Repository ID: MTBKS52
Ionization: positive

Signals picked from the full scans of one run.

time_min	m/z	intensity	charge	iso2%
0.07	111.987	5.2e0	-	-
0.08	297.088	4.1e0	-	-
0.10	107.073	9.1e0	-	-
0.12	155.008	3.2e1	-	-
0.13	130.975	2.9e1	-	-
0.13	114.973	1.3e1	-	-
0.14	163.945	4.1e0	-	-
0.15	135.946	1.5e1	-	-
0.16	128.954	3.3e1	-	-
0.19	186.960	2.2e1	-	-
0.19	185.988	2.6e1	-	-
0.20	153.012	5.1e0	-	-
0.20	239.907	5.1e0	-	-
0.21	151.952	5.1e0	-	-
0.24	155.005	3.4e1	-	-
0.24	142.965	1.7e1	-	-
0.25	149.953	5.7e0	-	-
0.27	135.952	1.4e1	-	-
0.27	159.964	7.1e0	-	-
0.28	107.953	7.2e0	-	-
0.29	160.993	8.7e0	-	-
0.29	193.923	5.1e0	-	-
0.30	131.971	6.1e0	-	-
0.31	155.005	3.4e1	-	-
0.32	155.010	3.4e1	-	-
0.32	304.898	5.1e0	-	-
0.33	145.963	1.5e1	-	-
0.36	130.971	2.8e1	-	-
0.36	186.963	2.4e1	-	-
0.36	117.938	1.9e1	-	-
0.38	111.976	6.1e0	-	-
0.38	408.787	6.1e0	-	-
0.39	149.964	7.3e0	-	-
0.40	143.962	3.1e1	-	-
0.41	118.946	1.5e1	-	-
0.41	195.915	7.6e0	-	-
0.41	263.871	4.1e0	-	-
0.41	184.994	9.4e0	-	-
0.41	149.954	8.1e0	-	-
0.41	146.938	6.3e0	-	-
0.42	139.968	1.7e1	-	-
0.43	100.934	6.1e0	-	-
0.44	107.953	9.1e0	-	-
0.45	179.083	5.1e0	-	-
0.46	102.953	4.1e0	-	-
0.47	128.958	2.8e1	-	-
0.47	130.974	2.5e1	-	-
0.47	111.972	5.1e0	-	-
0.48	111.965	4.1e0	-	-
0.48	158.011	4.1e0	-	-
0.49	246.875	4.1e0	-	-
0.50	107.958	1.0e1	-	-
0.52	107.075	7.1e0	-	-
0.52	140.997	6.6e0	-	-
0.53	156.970	7.9e0	-	-
0.53	186.986	7.5e0	-	-
0.53	101.966	5.1e0	-	-
0.54	156.010	4.4e0	-	-
0.55	184.984	7.1e0	-	-
0.58	195.922	5.1e0	-	-
0.58	160.992	6.7e0	-	-
0.59	102.093	2.2e1	-	-
0.59	185.987	1.8e1	-	-
0.60	143.961	2.2e1	-	-
0.60	114.975	1.2e1	-	-
0.60	163.940	5.1e0	-	-
0.60	112.957	4.1e0	-	-
0.62	107.958	8.1e0	-	-
0.62	107.069	5.1e0	-	-
0.62	128.031	4.1e0	-	-
0.63	135.950	1.4e1	-	-
0.63	128.955	2.7e1	-	-
0.63	201.015	1.1e1	-	-
0.67	155.010	2.6e1	-	-
0.67	129.146	1.4e1	-	-
0.70	105.007	3.1e1	-	-
0.70	582.893	2.4e1	-	-
0.70	842.825	1.7e1	-	-
0.70	157.042	9.6e0	-	-
0.71	330.857	4.3e1	-	-
0.71	285.903	4.2e1	-	-
0.71	171.074	4.1e1	-	-
0.71	611.894	3.7e1	-	-
0.71	117.950	3.4e1	-	-
0.71	450.909	3.2e1	-	-
0.71	614.866	3.0e1	-	-
0.71	482.860	3.0e1	-	-
0.71	568.846	2.4e1	-	-
0.71	368.891	2.3e1	-	-
0.71	272.950	2.3e1	-	-
0.71	153.953	1.5e1	-	-
0.71	175.047	8.4e0	-	-
0.71	955.815	7.1e0	-	-
0.72	528.878	3.9e1	-	-
0.72	481.857	3.3e1	-	-
0.72	242.005	2.9e1	-	-
0.72	610.886	2.9e1	-	-
0.72	529.865	2.8e1	-	-
0.72	759.824	1.5e1	-	-
0.72	216.917	1.4e1	-	-
